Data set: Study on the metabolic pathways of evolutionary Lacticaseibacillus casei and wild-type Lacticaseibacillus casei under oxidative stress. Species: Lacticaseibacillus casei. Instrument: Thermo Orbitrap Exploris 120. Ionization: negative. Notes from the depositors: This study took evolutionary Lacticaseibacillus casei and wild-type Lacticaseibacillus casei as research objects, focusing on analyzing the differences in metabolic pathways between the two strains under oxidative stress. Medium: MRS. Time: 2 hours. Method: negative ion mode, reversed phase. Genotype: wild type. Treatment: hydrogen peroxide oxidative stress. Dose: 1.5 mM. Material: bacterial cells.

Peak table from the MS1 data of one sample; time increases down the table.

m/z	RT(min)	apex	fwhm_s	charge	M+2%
443.1942	3.74	6.3e5	2	1	-
491.2295	3.74	5.7e5	2	-	-
443.1577	3.74	5.0e5	2	-	-
685.3678	3.74	4.8e5	2	1	-
173.0820	3.74	7.1e5	3	-	-
326.1724	3.74	6.9e5	3	-	-
350.1488	3.74	6.3e5	3	-	-
364.9469	3.74	5.0e5	2	-	-
238.0853	3.74	4.0e5	3	-	-
690.3361	3.75	1.3e6	3	1	-
314.1723	3.75	1.3e6	3	1	-
243.1715	3.75	8.3e5	3	-	-
362.9500	3.75	5.5e5	2	-	-
377.1681	3.75	5.3e5	3	-	-
508.2780	3.75	4.0e5	4	-	-
378.1611	3.75	8.8e5	5	-	-
469.2306	3.75	5.5e5	5	-	-
674.2795	3.75	4.5e5	3	1	-
811.4552	3.75	2.5e6	2	-	-
801.4264	3.75	8.3e5	2	1	46
733.3885	3.75	4.9e5	3	1	20
885.4478	3.76	9.2e5	2	1	41
470.2420	3.76	4.8e5	2	1	-
395.1818	3.76	4.1e5	1	-	-
620.3095	3.76	2.1e6	2	1	10
560.2693	3.76	7.9e5	6	2	-
301.1406	3.76	7.4e5	6	-	-
404.1833	3.76	4.6e5	2	-	-
264.0879	3.77	3.2e6	2	1	-
385.1406	3.77	1.6e6	2	1	-
356.9021	3.77	1.5e6	2	-	-
581.2946	3.77	7.7e5	3	1	-
611.3049	3.77	6.7e5	2	-	-
183.0664	3.77	4.9e5	2	-	-
723.3310	3.77	4.7e5	3	1	-
761.4226	3.77	4.6e5	2	1	-
651.3253	3.77	1.0e6	3	1	-
680.3271	3.77	7.5e5	3	1	-
246.0773	3.77	6.1e5	2	-	-
329.1356	3.77	5.7e5	5	-	-
546.2606	3.77	4.1e5	2	-	-
187.0072	3.78	3.1e6	2	1	6
855.4818	3.78	2.2e6	2	1	12
117.0194	3.78	1.2e6	68	-	-
471.2622	3.78	8.4e5	2	1	-
845.4530	3.78	5.9e5	2	1	36
498.2574	3.78	4.9e5	3	-	-
405.2243	3.78	4.4e5	3	-	-
236.0930	3.78	9.7e5	2	1	-
217.1083	3.78	6.1e5	2	-	-
602.3313	3.78	5.9e5	3	1	-
468.2467	3.78	5.7e5	4	1	-
929.4737	3.78	5.1e5	2	1	54
431.1940	3.78	4.0e5	3	1	-
793.4110	3.79	1.5e6	2	1	13
437.2407	3.79	7.9e5	5	1	-
328.1880	3.79	7.1e5	3	-	-
407.2037	3.79	6.5e5	3	1	-
777.4137	3.79	5.2e5	2	1	-
564.2600	3.79	4.9e5	2	1	30
575.2474	3.79	4.5e5	5	1	-
412.2008	3.79	4.2e5	2	-	-
186.0773	3.79	8.7e5	3	1	-
208.0616	3.80	3.0e6	2	1	-
632.2398	3.80	1.1e6	4	1	-
389.1932	3.80	6.0e5	3	1	-
983.5288	3.80	2.4e6	2	1	16
899.5077	3.80	1.7e6	2	1	15
257.1145	3.80	1.1e6	8	-	-
560.2365	3.80	5.7e5	3	-	-
213.0882	3.80	5.2e5	2	-	-
188.0930	3.80	5.2e5	2	-	-
617.2585	3.80	5.1e5	3	1	-
257.1509	3.81	2.3e6	3	1	-
112.9857	3.81	1.1e6	27	-	-
572.2731	3.81	1.1e6	2	1	7
91.0480	3.81	7.3e5	2	-	-
231.0988	3.81	4.5e5	2	-	-
560.7679	3.81	4.7e5	2	-	-
411.2251	3.82	1.3e6	3	1	-
488.2154	3.82	9.3e5	3	1	-
943.5341	3.82	1.2e6	2	1	13
366.9240	3.82	1.1e6	2	1	96
228.0879	3.82	8.9e5	2	-	-
244.1192	3.82	6.4e5	3	1	-
461.2031	3.82	4.9e5	2	-	-
865.4666	3.82	5.6e5	2	1	17
294.9110	3.82	5.0e5	3	-	-
91.0037	3.83	1.7e6	93	-	-
894.5103	3.83	5.1e5	2	1	-
235.0726	3.83	4.9e5	2	-	-
198.8086	3.83	4.2e5	15	-	-
216.0879	3.83	4.1e5	3	-	-
231.0777	3.84	2.6e6	2	1	-
374.1723	3.84	7.6e5	2	1	-
439.2565	3.84	5.5e5	3	1	-
987.5601	3.84	5.3e5	2	1	-
802.3057	3.84	4.9e5	3	1	-
678.3838	3.85	6.2e5	2	1	-
147.0452	3.85	5.8e5	2	-	-
410.1490	3.85	5.3e5	2	1	32
909.4923	3.85	4.9e5	2	1	-
425.2408	3.85	4.2e5	5	1	-
160.8421	3.85	2.0e6	25	-	-
162.8392	3.85	1.9e6	24	-	-
112.9857	3.85	1.1e6	2	-	-
289.1196	3.85	7.3e5	3	1	-
396.9346	3.85	7.1e5	2	-	-
398.9315	3.85	6.0e5	2	-	-
397.2095	3.85	6.0e5	6	1	-
325.8975	3.85	5.9e5	3	-	-
327.8945	3.85	5.0e5	3	-	-
233.0433	3.85	4.7e5	3	-	-
455.2154	3.85	4.5e5	5	1	-
293.9148	3.85	4.4e5	3	-	-
228.1243	3.85	4.0e5	2	-	-
101.0245	3.85	1.3e6	3	-	-
538.3614	3.85	8.4e5	2	1	-
164.8361	3.85	6.2e5	25	-	-
271.1665	3.86	1.8e6	2	1	-
892.4320	3.86	6.4e5	3	1	14
293.1276	3.86	5.2e5	3	-	-
307.1432	3.86	5.0e5	2	-	-
171.0664	3.86	1.2e6	3	1	-
174.0562	3.86	5.0e5	2	-	-
113.0245	3.87	7.5e5	39	-	-
665.3413	3.87	5.6e5	2	1	-
587.3305	3.87	9.9e5	2	1	-
245.0934	3.87	8.6e5	2	1	-
112.9857	3.88	1.2e6	1	-	-
193.8157	3.88	7.7e5	14	-	-
231.1240	3.88	4.2e5	2	-	-
273.1095	3.88	1.2e6	2	1	-
241.1084	3.88	8.3e5	2	1	-
164.0355	3.89	9.3e5	2	-	-
271.1302	3.89	5.0e5	5	1	-
324.8772	3.89	4.3e5	2	-	-
326.8742	3.89	4.0e5	2	-	-
201.8022	3.89	1.5e6	19	-	-
262.0724	3.89	4.0e5	2	1	-
483.2466	3.90	1.4e6	3	1	-
101.0245	3.90	1.2e6	2	-	-
639.3150	3.90	5.6e5	3	1	-
273.1458	3.90	5.1e5	4	1	12
257.0458	3.90	4.7e5	2	1	-
503.2154	3.90	3.9e5	3	1	-
204.0668	3.90	1.8e6	2	1	-
431.1941	3.90	5.5e5	3	1	-
201.0883	3.91	9.4e5	2	1	-
342.1097	3.92	5.6e5	2	1	-
471.2262	3.92	4.8e5	3	1	-
718.3678	3.92	7.3e5	2	1	-
117.0194	3.93	1.0e6	3	-	-
439.2075	3.93	7.5e5	2	1	-
706.3315	3.93	6.4e5	3	1	11
186.1137	3.93	1.3e6	2	1	-
258.0985	3.94	1.6e6	4	-	-
244.0829	3.94	8.7e5	3	1	-
669.3990	3.94	3.2e6	3	1	8
508.2782	3.94	1.7e6	2	1	-
101.0245	3.94	1.4e6	3	-	-
354.2036	3.95	2.7e6	4	1	-
390.1804	3.95	1.7e6	4	1	34
467.2139	3.95	5.7e5	2	1	-
536.3096	3.96	8.1e5	2	1	-
451.2566	3.96	6.4e5	5	1	-
737.3855	3.96	3.9e5	2	1	-
340.1879	3.96	1.1e6	3	1	-
291.1353	3.97	4.6e5	2	1	-
269.0458	3.98	1.6e6	2	1	-
101.0245	3.98	1.3e6	2	1	-
296.0779	3.98	6.4e5	2	1	-
245.1146	3.99	8.0e5	2	1	-
343.2128	3.99	4.4e5	7	1	-
178.0511	3.99	9.3e5	2	-	-
186.0774	4.00	6.8e5	3	1	-
179.0352	4.00	5.3e5	5	1	-
216.0879	4.00	5.2e5	3	-	-
231.1240	4.00	4.1e5	2	1	-
229.0620	4.00	1.0e6	2	1	-
227.0464	4.00	4.0e5	2	1	-
517.2673	4.01	6.6e5	2	1	-
101.0245	4.02	1.2e6	2	-	-
117.0194	4.02	1.0e6	3	-	-
285.1457	4.02	4.4e5	3	-	-
374.1723	4.03	1.9e6	5	1	-
101.0245	4.03	1.2e6	4	-	-
388.1880	4.04	1.2e6	3	1	-
220.0981	4.04	1.0e6	2	1	-
424.1647	4.04	5.5e5	2	1	39
562.1949	4.04	4.6e5	3	1	-
144.0667	4.04	3.2e6	3	1	-
230.1036	4.04	7.8e5	3	1	-
509.2623	4.04	7.1e5	3	1	-
268.9317	4.04	6.9e5	3	-	-
270.9287	4.04	4.4e5	3	-	-
796.3784	4.05	2.3e6	2	1	11
117.0194	4.05	1.0e6	2	-	-
215.1039	4.05	9.4e5	3	1	-
241.1196	4.05	4.8e5	4	1	-
214.1451	4.06	4.3e5	2	1	-
117.0194	4.06	1.0e6	1	-	-
96.9697	4.06	7.3e5	7	-	-
485.2414	4.06	6.5e5	3	1	7
144.0456	4.07	2.3e6	2	1	2
345.2284	4.07	9.7e5	4	1	-
556.2787	4.08	6.1e5	2	1	8
101.0245	4.08	1.2e6	1	-	-
243.1240	4.09	4.7e5	2	1	-
149.0609	4.09	4.6e5	2	-	-
217.0178	4.09	5.6e5	3	1	-
271.1665	4.10	9.7e5	7	-	-
570.2940	4.10	5.5e5	2	1	-
285.1822	4.10	4.2e5	4	-	-
745.3576	4.11	2.9e6	3	1	12
117.0194	4.12	1.1e6	5	-	-
182.9888	4.12	4.1e5	14	-	-
156.1031	4.13	8.3e5	3	1	-
241.0508	4.13	5.3e5	2	1	-
217.0620	4.14	4.5e5	2	-	-
261.1378	4.15	4.1e5	31	1	-
116.9286	4.16	1.1e6	4	-	-
417.1569	4.16	4.5e5	2	1	-
243.1352	4.16	5.6e5	4	1	-
302.9160	4.16	4.8e5	2	1	68
122.0248	4.16	4.5e5	7	-	-
413.8924	4.17	2.4e6	2	1	93
289.0275	4.17	2.1e6	2	1	32
116.0506	4.17	2.1e6	2	-	-
507.1089	4.17	2.0e6	2	1	8
178.0511	4.17	1.8e6	2	-	-
200.1293	4.17	1.2e6	2	1	-
117.0194	4.17	1.1e6	1	-	-
417.8861	4.17	7.8e5	2	1	17
131.0350	4.17	5.1e5	3	-	-
275.1292	4.17	8.1e5	2	1	-
131.0714	4.18	8.0e5	19	-	-
299.2344	4.18	4.4e5	2	-	-
101.0245	4.18	1.2e6	6	-	-
508.2780	4.18	7.0e5	2	-	-
112.9857	4.19	1.9e6	20	-	-
96.9696	4.19	8.3e5	19	-	-
112.9993	4.19	5.0e5	14	-	-
397.2094	4.19	1.1e6	2	1	-
215.0329	4.19	5.2e5	39	1	-
197.0224	4.19	4.8e5	28	-	-
116.0354	4.19	4.2e5	11	-	-
117.0194	4.20	9.9e5	1	-	-
238.1087	4.20	3.9e5	2	-	-
300.1567	4.20	5.9e5	2	1	-
283.0614	4.21	6.6e5	2	1	-
131.0350	4.21	4.9e5	1	-	-
234.0773	4.22	2.2e6	2	1	-
116.9286	4.22	2.0e6	4	-	-
137.0245	4.22	1.1e6	3	1	-
190.0875	4.22	6.5e5	2	1	-
327.2404	4.22	5.7e5	2	1	-
117.0194	4.23	1.0e6	2	-	-
200.0930	4.23	8.9e5	3	1	-
131.0350	4.23	4.3e5	1	-	-
236.0964	4.24	1.1e6	3	1	5
299.1615	4.24	5.5e5	4	-	-
117.0194	4.25	9.8e5	2	-	-
229.1196	4.25	5.2e5	2	1	9
138.0198	4.25	1.5e6	2	1	-
207.8369	4.25	8.2e5	16	-	-
213.8894	4.25	5.0e5	30	-	-
234.1138	4.26	1.5e6	2	1	-
228.1607	4.26	7.9e5	2	1	-
205.8399	4.26	8.2e5	24	-	-
122.0248	4.28	4.1e5	1	-	-
382.1986	4.28	9.1e5	2	1	-
117.0194	4.29	9.7e5	1	-	-
285.1459	4.29	5.8e5	3	1	-
347.2440	4.29	1.2e6	2	1	-
514.2850	4.30	9.3e5	3	1	-
664.3684	4.30	5.3e5	2	1	9
307.0727	4.31	1.6e6	2	1	-
343.0492	4.31	7.5e5	2	1	29
75.0088	4.32	3.1e6	2	-	-
527.2516	4.32	6.6e5	2	1	-
101.0245	4.33	1.1e6	6	-	-
117.9288	4.33	6.1e5	6	-	-
257.0457	4.33	1.4e6	2	1	-
255.8224	4.34	9.7e5	23	-	-
257.8193	4.34	9.1e5	17	-	-
649.3575	4.35	4.3e5	2	1	-
101.9338	4.35	4.1e5	5	-	-
131.0350	4.35	4.4e5	2	-	-
75.0088	4.36	3.1e6	2	-	-
503.2514	4.36	4.0e5	3	1	-
131.0350	4.37	4.5e5	3	-	-
292.1192	4.37	4.4e5	2	1	-
327.2179	4.38	1.4e6	5	1	-
90.0278	4.38	6.6e5	13	-	-
214.1450	4.39	2.0e6	2	1	-
267.0662	4.39	4.6e5	3	-	-
164.8398	4.39	4.0e5	17	-	-
91.0037	4.39	1.4e6	5	1	-
101.0244	4.39	1.1e6	2	-	-
75.0088	4.40	3.2e6	2	-	-
162.8428	4.41	4.0e5	24	-	-
215.1290	4.41	1.0e6	2	1	-
117.9287	4.42	1.2e6	5	-	-
181.0871	4.42	5.1e5	3	1	-
214.1086	4.43	4.6e5	3	1	-
101.9338	4.43	6.8e5	5	-	-
271.0615	4.43	4.2e5	2	-	-
101.0244	4.44	1.1e6	5	-	-
88.0040	4.44	5.4e5	15	-	-
429.8871	4.45	2.1e6	3	1	100
305.0224	4.45	1.3e6	2	1	38
539.0987	4.45	1.7e6	2	1	-
114.9341	4.45	7.8e5	7	-	-
433.8808	4.45	5.5e5	3	1	17
116.0354	4.45	4.7e5	67	-	-
122.0248	4.45	3.9e5	25	-	-
248.1293	4.46	2.7e6	2	1	-
115.9208	4.46	7.8e5	8	-	-
118.9269	4.46	4.6e5	3	-	-
91.0037	4.46	1.6e6	2	-	-
75.0088	4.47	3.3e6	8	-	-
129.0194	4.47	9.7e5	8	-	-
101.9337	4.47	8.9e5	2	-	-
117.9287	4.47	1.7e6	3	-	-
129.0558	4.47	1.1e6	18	-	-
96.9696	4.47	7.1e5	5	-	-
112.9993	4.48	4.9e5	13	-	-
131.0350	4.48	4.8e5	4	-	-
365.2100	4.48	2.0e6	3	1	31
243.1351	4.48	1.5e6	3	1	-
397.2207	4.48	5.6e5	3	1	-
429.1586	4.48	4.9e5	3	1	50
101.0244	4.49	1.1e6	2	-	-
115.9207	4.49	8.7e5	2	-	-
141.0459	4.50	4.1e5	2	-	-
464.3020	4.52	1.2e6	2	1	6
96.9696	4.52	6.7e5	4	-	-
341.0734	4.52	6.1e5	3	1	-
283.0760	4.52	4.1e5	2	-	-
101.0244	4.52	1.1e6	1	-	-
183.0048	4.52	5.2e5	3	-	-
355.2714	4.53	1.1e6	2	1	-
227.1290	4.53	5.7e5	3	1	-
251.0960	4.54	1.8e6	3	1	7
957.5070	4.54	4.8e5	2	1	15
105.0194	4.54	4.0e5	22	-	-
327.2179	4.55	9.3e5	6	-	-
113.0244	4.55	6.4e5	2	-	-
96.9696	4.56	6.3e5	1	-	-
282.1137	4.57	8.3e5	2	1	-
358.1660	4.57	4.4e5	3	1	-
113.0244	4.58	5.8e5	1	1	-
87.0088	4.59	3.2e6	7	-	-
101.0244	4.59	1.1e6	9	-	-
98.9392	4.59	6.5e5	10	-	-
112.9993	4.59	5.0e5	46	-	-
977.4889	4.59	1.7e6	3	1	44
96.9696	4.59	6.7e5	7	-	-
113.0244	4.60	6.4e5	2	1	-
75.0088	4.60	3.1e6	5	-	-
129.0194	4.61	8.4e5	34	-	-
229.1446	4.62	7.5e5	2	1	-
131.0715	4.63	4.2e5	22	-	-
246.9812	4.64	3.2e6	3	1	4
231.9318	4.64	1.3e6	67	-	-
113.0244	4.64	6.8e5	2	-	-
115.9208	4.65	1.4e6	9	-	-
455.2417	4.65	6.8e5	47	-	-
303.0068	4.67	1.2e6	2	1	33
257.1508	4.67	1.2e6	2	1	-
375.1841	4.67	5.0e5	5	1	-
88.0040	4.68	5.4e5	31	-	-
75.0088	4.68	2.9e6	2	-	-
957.5070	4.68	2.4e6	2	1	16
911.5015	4.68	2.3e6	2	1	20
101.9338	4.68	1.8e6	13	-	-
947.4782	4.68	7.4e5	2	1	51
115.9208	4.69	1.6e6	3	-	-
113.0244	4.69	6.6e5	3	-	-
87.0088	4.69	2.9e6	4	-	-
101.0244	4.70	1.0e6	3	-	-
228.1242	4.70	1.2e6	3	1	-
795.4543	4.71	1.7e6	2	1	14
251.1290	4.71	4.3e5	3	-	-
262.1451	4.71	6.3e5	2	1	-
262.1087	4.71	7.3e5	3	1	-
117.0194	4.72	8.6e5	10	-	-
296.0930	4.73	4.4e5	2	-	-
75.0088	4.73	2.9e6	4	-	-
291.1352	4.74	5.2e5	3	1	-
265.0507	4.74	4.3e5	2	1	-
353.2333	4.74	4.4e5	3	1	-
578.1371	4.74	4.1e5	2	1	-
87.0088	4.75	2.8e6	1	-	-
407.2803	4.76	5.3e5	2	1	-
118.9328	4.76	3.9e5	11	-	-
339.1999	4.77	2.0e6	46	1	-
321.0074	4.77	6.6e5	3	1	-
765.4439	4.77	6.5e5	2	1	19
